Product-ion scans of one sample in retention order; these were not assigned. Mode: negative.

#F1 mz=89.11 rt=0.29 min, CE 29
88.75  999
59.04  1

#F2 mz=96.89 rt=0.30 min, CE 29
96.70  999
52.76  38

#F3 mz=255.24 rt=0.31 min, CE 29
255.19  999
242.65  272
241.77  68
237.85  26
237.05  649
235.97  36
218.17  59
211.12  166
209.38  93
189.20  38
181.08  41
171.21  45
169.05  44
161.17  54
160.09  36
102.00  46

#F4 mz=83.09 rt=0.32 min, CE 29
82.77  999

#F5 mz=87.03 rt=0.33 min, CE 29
86.78  999
85.84  54

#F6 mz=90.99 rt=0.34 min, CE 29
90.75  999
72.88  1

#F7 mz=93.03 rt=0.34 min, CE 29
92.66  999
60.98  1

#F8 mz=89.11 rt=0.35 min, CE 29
88.77  999
87.94  41

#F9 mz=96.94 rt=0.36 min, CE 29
96.65  999
52.73  33

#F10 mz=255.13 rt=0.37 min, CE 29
255.12  999
241.95  57
238.14  304
237.03  112
235.95  114
231.99  23
228.91  18
226.23  16
211.33  111
192.08  15
188.06  37
176.88  26
154.80  37
152.93  25
140.04  57

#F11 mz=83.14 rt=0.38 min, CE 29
82.69  999

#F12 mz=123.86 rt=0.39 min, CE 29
123.89  659
105.75  37
105.02  76
104.14  70
80.79  86
79.61  999
61.62  804
59.99  33

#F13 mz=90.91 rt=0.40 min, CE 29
90.68  999
88.94  1
60.90  1

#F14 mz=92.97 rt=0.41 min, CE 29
92.70  999
91.75  43

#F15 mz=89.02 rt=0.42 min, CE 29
88.71  999

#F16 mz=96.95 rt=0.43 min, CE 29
96.62  999
52.72  49

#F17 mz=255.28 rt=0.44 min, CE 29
255.16  999
245.75  14
241.69  45
238.18  108
237.11  60
235.46  13
231.21  11
223.19  12
219.12  18
213.95  58
213.33  22
212.71  26
210.99  72
209.15  89
197.42  14
165.91  26

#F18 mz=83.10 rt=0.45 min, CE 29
82.73  999

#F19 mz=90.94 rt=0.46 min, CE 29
90.81  999
89.69  40

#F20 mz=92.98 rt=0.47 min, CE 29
92.79  999
72.89  1
59.91  1
58.91  1

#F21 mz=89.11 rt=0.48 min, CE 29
88.76  999
87.88  46

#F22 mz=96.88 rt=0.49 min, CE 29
96.71  999
52.74  37

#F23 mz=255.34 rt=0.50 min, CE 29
255.50  999
244.67  243
240.75  280
239.38  43
238.36  417
237.11  608
236.09  147
231.80  98
230.79  75
223.10  53
216.55  301
212.67  90
211.15  129
208.80  180
194.70  155
190.80  98
183.04  265
178.96  75
141.79  43
128.95  62
115.79  164
85.64  72

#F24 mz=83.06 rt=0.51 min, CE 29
82.89  999

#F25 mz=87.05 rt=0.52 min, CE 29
86.70  999
86.07  71

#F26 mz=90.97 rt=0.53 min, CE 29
90.76  999
89.02  4
70.89  1

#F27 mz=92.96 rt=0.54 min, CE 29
92.83  999
73.94  1

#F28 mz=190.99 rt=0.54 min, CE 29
172.95  323
110.75  999

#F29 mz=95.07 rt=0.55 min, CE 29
94.85  999
85.83  65
63.70  41
58.74  48

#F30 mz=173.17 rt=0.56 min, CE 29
128.77  999
110.93  567

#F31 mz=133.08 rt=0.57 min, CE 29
132.91  999
114.90  155
86.93  6

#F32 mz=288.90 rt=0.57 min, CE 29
190.89  999

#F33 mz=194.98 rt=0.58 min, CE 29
96.71  999

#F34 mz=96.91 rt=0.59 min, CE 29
96.84  999
79.88  1
78.92  1

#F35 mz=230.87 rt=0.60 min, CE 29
132.91  999
96.67  800

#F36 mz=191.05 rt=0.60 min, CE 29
172.84  330
110.86  999

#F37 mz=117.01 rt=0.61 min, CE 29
116.86  999
98.88  7
72.75  15

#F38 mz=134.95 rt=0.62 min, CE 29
134.85  999
116.99  58
115.82  46
88.87  26
74.92  16

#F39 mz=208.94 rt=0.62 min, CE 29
190.79  999
164.72  78
145.94  32
134.84  512
132.97  58
131.90  117
108.80  65

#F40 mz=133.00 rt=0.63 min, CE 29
132.84  999
114.85  205
114.09  26
88.86  7
87.85  36
86.97  8

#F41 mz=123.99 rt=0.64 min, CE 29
123.86  197
79.51  681
61.70  999

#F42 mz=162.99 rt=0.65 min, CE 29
162.73  577
118.80  47
117.84  999
61.68  675

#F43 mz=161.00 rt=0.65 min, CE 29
117.74  98
116.81  999

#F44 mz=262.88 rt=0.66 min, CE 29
244.75  101
243.75  128
218.73  794
217.89  653
216.97  200
200.84  43
199.78  111
162.80  999
161.85  211

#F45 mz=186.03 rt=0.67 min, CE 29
167.97  608
166.90  999
165.93  358
155.04  100
148.88  150
147.98  526
146.96  424
146.08  158
135.90  88
134.92  92
124.85  68
123.86  643
122.96  172
121.92  87
121.28  76
116.84  181
115.88  180
92.96  231
91.82  279
90.83  219
89.84  75
88.77  63

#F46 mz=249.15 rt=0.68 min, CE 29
235.15  216
230.82  280
230.08  216
219.94  711
217.96  555
217.14  215
211.02  186
204.89  690
190.84  200
187.61  370
186.95  999
164.77  216
164.04  369
162.86  540
157.22  190
147.87  191
147.09  452
144.96  311
136.89  635
134.88  213
114.84  447
101.04  228

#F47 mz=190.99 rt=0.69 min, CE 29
172.84  42
146.77  120
128.79  999
110.85  71

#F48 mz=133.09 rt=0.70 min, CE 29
132.82  999
114.85  254
114.01  10
87.85  16
86.77  12

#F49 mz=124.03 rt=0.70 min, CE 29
123.91  69
104.92  78
79.66  706
61.79  999

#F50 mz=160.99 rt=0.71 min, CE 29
160.82  34
116.70  999

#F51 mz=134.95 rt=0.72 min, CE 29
134.98  999
116.81  177
115.84  42
90.69  368
88.75  87
74.85  56

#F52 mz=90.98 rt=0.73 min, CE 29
90.77  999
88.73  18
70.86  11

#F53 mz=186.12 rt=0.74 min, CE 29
169.11  90
168.01  784
166.94  999
165.89  350
154.85  98
148.96  183
147.80  548
146.92  367
146.13  123
135.82  84
134.81  83
124.87  156
123.89  496
122.95  166
121.82  121
116.94  118
115.86  184
100.69  263
92.92  173
91.93  243
90.90  193
74.74  103

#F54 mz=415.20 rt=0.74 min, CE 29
397.19  282
341.08  49
323.15  257
305.09  394
287.11  322
280.84  34
263.07  296
254.00  35
253.08  669
244.99  30
236.03  66
235.00  999
220.97  175
185.00  72
178.86  969
160.82  264
148.94  31
142.81  312
130.83  42
124.94  110

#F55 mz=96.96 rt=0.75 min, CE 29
96.75  999
52.71  31

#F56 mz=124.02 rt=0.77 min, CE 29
123.78  99
79.66  768
61.67  999

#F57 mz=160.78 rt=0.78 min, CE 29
116.71  999

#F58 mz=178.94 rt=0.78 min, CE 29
178.99  32
161.03  896
160.43  147
149.00  112
142.92  568
134.67  999
130.84  136
129.84  31
124.79  37
118.84  304
112.92  48
106.58  55
100.86  106
88.65  363
86.79  58

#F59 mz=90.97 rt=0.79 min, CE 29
90.67  999
89.06  8
71.99  1
71.01  4
58.94  2

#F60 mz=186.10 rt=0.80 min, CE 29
168.94  97
167.99  815
167.03  999
165.97  503
148.85  130
147.90  518
146.90  532
145.83  135
141.05  140
134.86  89
124.98  212
123.77  664
123.00  208
121.70  115
116.97  135
115.98  230
102.95  101
100.91  293
92.93  224
91.83  224
90.81  204
74.91  114

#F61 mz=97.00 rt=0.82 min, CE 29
96.70  999
52.77  29

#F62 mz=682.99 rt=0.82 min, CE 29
341.22  999

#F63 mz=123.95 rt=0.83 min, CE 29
123.83  100
104.83  50
79.65  690
78.93  87
61.68  999

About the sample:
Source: Nicotiana tabacum
Preparation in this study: Lyophilized leaf (6 mg) extracted in methanol with recovery standards on a MicroLab STAR system; split for LC and GC. LC-MS on Thermo LTQ in positive and negative ion modes.
Strain: White Burley
Method: LC-MS negative ion mode, Thermo LTQ
Material: leaf
Study: M-CMV infected Nicotiana tabacum
Accession: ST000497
